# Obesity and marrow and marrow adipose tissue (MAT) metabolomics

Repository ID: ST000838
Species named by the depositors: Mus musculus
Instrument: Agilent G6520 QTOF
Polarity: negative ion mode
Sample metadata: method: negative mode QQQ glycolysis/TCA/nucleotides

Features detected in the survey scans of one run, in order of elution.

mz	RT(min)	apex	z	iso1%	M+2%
546.312	19.13	9.5e2	-	-	-
270.900	19.13	9.5e2	-	-	-
177.042	19.13	9.0e2	-	-	-
763.343	19.13	7.6e2	-	-	-
565.268	19.13	7.3e2	-	-	-
367.068	19.13	7.2e2	-	-	-
357.001	19.13	7.1e2	-	-	-
506.296	19.14	8.6e2	-	-	-
672.346	19.14	6.7e2	-	-	-
579.337	19.16	1.0e3	-	-	-
528.301	19.16	7.9e2	-	-	-
404.999	19.16	6.8e2	-	-	-
543.295	19.18	1.1e3	-	-	-
765.344	19.18	7.0e2	-	-	-
464.272	19.19	1.1e3	-	-	-
289.101	19.19	8.0e2	-	-	-
419.215	19.21	1.3e3	-	-	-
253.019	19.21	1.3e3	-	-	-
156.947	19.21	9.2e2	-	-	-
136.889	19.21	8.4e2	-	-	-
431.188	19.21	7.6e2	-	-	-
460.241	19.23	1.2e3	-	-	-
341.039	19.23	8.5e2	-	-	-
459.305	19.23	8.4e2	-	-	-
173.077	19.23	8.1e2	-	-	-
367.072	19.23	7.0e2	-	-	-
304.066	19.24	1.2e3	-	-	-
458.229	19.24	9.7e2	-	-	-
432.268	19.24	9.6e2	-	-	-
617.350	19.24	9.0e2	-	-	-
500.275	19.24	8.9e2	-	-	-
421.220	19.24	7.2e2	-	-	-
317.102	19.26	1.1e3	-	-	-
259.821	19.26	1.0e3	-	-	-
435.288	19.26	9.2e2	-	-	-
377.092	19.26	8.0e2	-	-	-
374.150	19.26	7.1e2	-	-	-
519.278	19.28	8.0e2	-	-	-
475.291	19.28	7.6e2	-	-	-
367.892	19.28	7.0e2	-	-	-
259.819	19.29	1.2e3	-	-	-
270.901	19.29	1.1e3	-	-	-
403.191	19.29	7.5e2	-	-	-
591.335	19.29	7.0e2	-	-	-
309.104	19.31	1.2e3	-	-	-
471.258	19.31	1.1e3	-	-	-
270.939	19.31	9.3e2	-	-	-
272.887	19.31	8.9e2	-	-	-
753.380	19.31	7.6e2	-	-	-
260.922	19.33	1.1e3	-	-	-
581.361	19.33	9.9e2	-	-	-
558.321	19.33	8.0e2	-	-	-
636.362	19.33	7.2e2	-	-	-
408.284	19.34	1.2e3	-	-	-
230.918	19.34	8.7e2	-	-	-
500.266	19.36	8.8e2	-	-	-
214.917	19.36	8.1e2	-	-	-
395.872	19.36	7.5e2	-	-	-
326.022	19.38	1.3e3	-	-	-
545.298	19.38	9.2e2	-	-	-
195.034	19.38	8.6e2	-	-	-
235.924	19.38	6.8e2	-	-	-
328.020	19.38	6.7e2	-	-	-
477.272	19.39	1.2e3	-	-	-
275.106	19.39	7.9e2	-	-	-
360.142	19.39	7.3e2	-	-	-
417.186	19.41	7.8e2	-	-	-
389.127	19.43	1.2e3	-	-	-
579.334	19.43	1.1e3	-	-	-
289.096	19.43	7.8e2	-	-	-
518.290	19.43	7.6e2	-	-	-
288.073	19.44	1.1e3	-	-	-
372.139	19.44	9.4e2	-	-	-
475.279	19.44	8.7e2	-	-	-
458.223	19.44	8.6e2	-	-	-
543.302	19.44	8.2e2	-	-	-
474.263	19.46	1.0e3	-	-	-
474.253	19.48	1.1e3	-	-	-
177.044	19.48	7.2e2	-	-	-
663.349	19.49	1.2e3	-	-	-
196.998	19.49	7.5e2	-	-	-
450.314	19.49	7.1e2	-	-	-
581.354	19.51	7.7e2	-	-	-
367.888	19.51	7.7e2	-	-	-
401.204	19.53	9.6e2	-	-	-
565.278	19.53	7.1e2	1	52	-
527.283	19.54	1.0e3	-	-	-
423.275	19.54	7.9e2	-	-	-
360.148	19.54	7.9e2	-	-	-
276.052	19.56	1.2e3	-	-	-
233.066	19.56	9.9e2	-	-	-
543.291	19.56	7.1e2	-	-	-
374.148	19.56	6.8e2	-	-	-
459.312	19.57	1.1e3	1	34	-
390.132	19.57	1.1e3	-	-	-
506.299	19.57	8.4e2	-	-	-
511.287	19.57	6.9e2	-	-	-
348.889	19.57	6.8e2	-	-	-
442.871	19.59	8.9e2	-	-	-
289.101	19.59	8.8e2	-	-	-
664.340	19.61	8.2e2	-	-	-
419.273	19.61	7.8e2	-	-	-
419.222	19.62	1.3e3	-	-	-
514.297	19.62	1.1e3	-	-	-
543.297	19.62	9.5e2	-	-	-
209.063	19.62	9.5e2	-	-	-
681.357	19.62	8.8e2	1	43	-
341.037	19.64	9.3e2	-	-	-
431.183	19.66	8.5e2	-	-	-
227.202	19.66	7.7e2	-	-	-
579.327	19.67	8.7e2	-	-	-
528.295	19.67	8.1e2	-	-	-
208.075	19.67	7.4e2	-	-	-
420.230	19.69	7.4e2	-	-	-
347.210	19.69	7.3e2	-	-	-
285.100	19.69	7.1e2	-	-	-
326.027	19.71	1.1e3	-	-	-
132.870	19.71	8.3e2	-	-	-
500.265	19.71	6.8e2	-	-	-
445.254	19.72	1.2e3	-	-	-
421.222	19.72	8.5e2	-	-	-
403.191	19.72	8.0e2	-	-	-
485.270	19.74	1.2e3	-	-	-
390.260	19.74	8.2e2	-	-	-
471.261	19.76	1.1e3	-	-	-
291.104	19.76	8.1e2	-	-	-
276.055	19.77	1.0e3	-	-	-
665.341	19.77	7.7e2	-	-	-
527.280	19.79	1.1e3	-	-	-
546.314	19.79	9.8e2	-	-	-
253.019	19.81	1.1e3	-	-	-
435.284	19.81	1.0e3	-	-	-
532.320	19.84	1.2e3	-	-	-
636.362	19.84	8.0e2	-	-	-
528.289	19.84	7.5e2	-	-	-
419.280	19.84	7.2e2	-	-	-
432.265	19.86	8.0e2	-	-	-
270.902	19.87	1.2e3	-	-	-
276.050	19.87	1.1e3	-	-	-
380.908	19.87	6.9e2	-	-	-
194.907	19.91	8.7e2	-	-	-
275.222	19.91	7.6e2	-	-	-
511.294	19.91	7.0e2	-	-	-
477.274	19.92	1.0e3	-	-	-
367.070	19.92	6.8e2	-	-	-
697.350	19.94	1.1e3	-	-	-
729.363	19.94	8.3e2	-	-	-
519.281	19.96	8.9e2	-	-	-
415.181	19.96	7.4e2	-	-	-
208.071	19.96	7.2e2	-	-	-
316.066	19.97	1.2e3	-	-	-
291.096	19.97	8.0e2	-	-	-
372.135	19.97	7.7e2	-	-	-
275.109	19.97	7.4e2	-	-	-
389.125	19.99	1.2e3	-	-	-
435.291	19.99	9.6e2	-	-	-
346.096	19.99	9.2e2	-	-	-
528.299	19.99	8.1e2	-	-	-
360.146	19.99	7.6e2	-	-	-
208.074	19.99	7.6e2	-	-	-
395.873	20.01	7.7e2	-	-	-
450.313	20.02	6.8e2	-	-	-
260.921	20.04	1.1e3	-	-	-
514.289	20.04	9.7e2	-	-	-
511.287	20.04	6.7e2	-	-	-
421.220	20.06	7.3e2	-	-	-
516.292	20.07	1.1e3	-	-	-
390.131	20.07	8.9e2	-	-	-
636.357	20.07	7.5e2	-	-	-
545.295	20.07	7.0e2	-	-	-
442.869	20.09	8.9e2	-	-	-
435.286	20.11	1.2e3	-	-	-
460.245	20.11	9.0e2	-	-	-
565.277	20.11	7.0e2	-	-	-
177.040	20.12	1.2e3	-	-	-
605.349	20.12	1.0e3	1	34	-
432.259	20.12	7.5e2	-	-	-
136.891	20.12	6.7e2	-	-	-
317.099	20.14	1.1e3	-	-	-
485.269	20.14	1.1e3	-	-	-
697.355	20.16	1.1e3	-	-	-
506.296	20.16	9.8e2	-	-	-
450.305	20.16	8.1e2	-	-	-
420.233	20.16	7.9e2	-	-	-
518.295	20.16	7.3e2	-	-	-
408.285	20.17	1.2e3	-	-	-
673.345	20.17	1.0e3	-	-	-
546.316	20.17	1.0e3	-	-	-
699.360	20.17	9.4e2	-	-	-
331.924	20.17	9.1e2	-	-	-
419.274	20.17	8.0e2	-	-	-
591.327	20.17	7.8e2	-	-	-
309.103	20.19	1.3e3	-	-	-
389.121	20.19	1.0e3	-	-	-
697.349	20.19	9.1e2	-	-	-
431.185	20.19	8.7e2	-	-	-
500.270	20.19	8.0e2	-	-	-
579.333	20.20	1.2e3	-	-	-
253.019	20.20	9.8e2	-	-	-
544.304	20.22	8.8e2	-	-	-
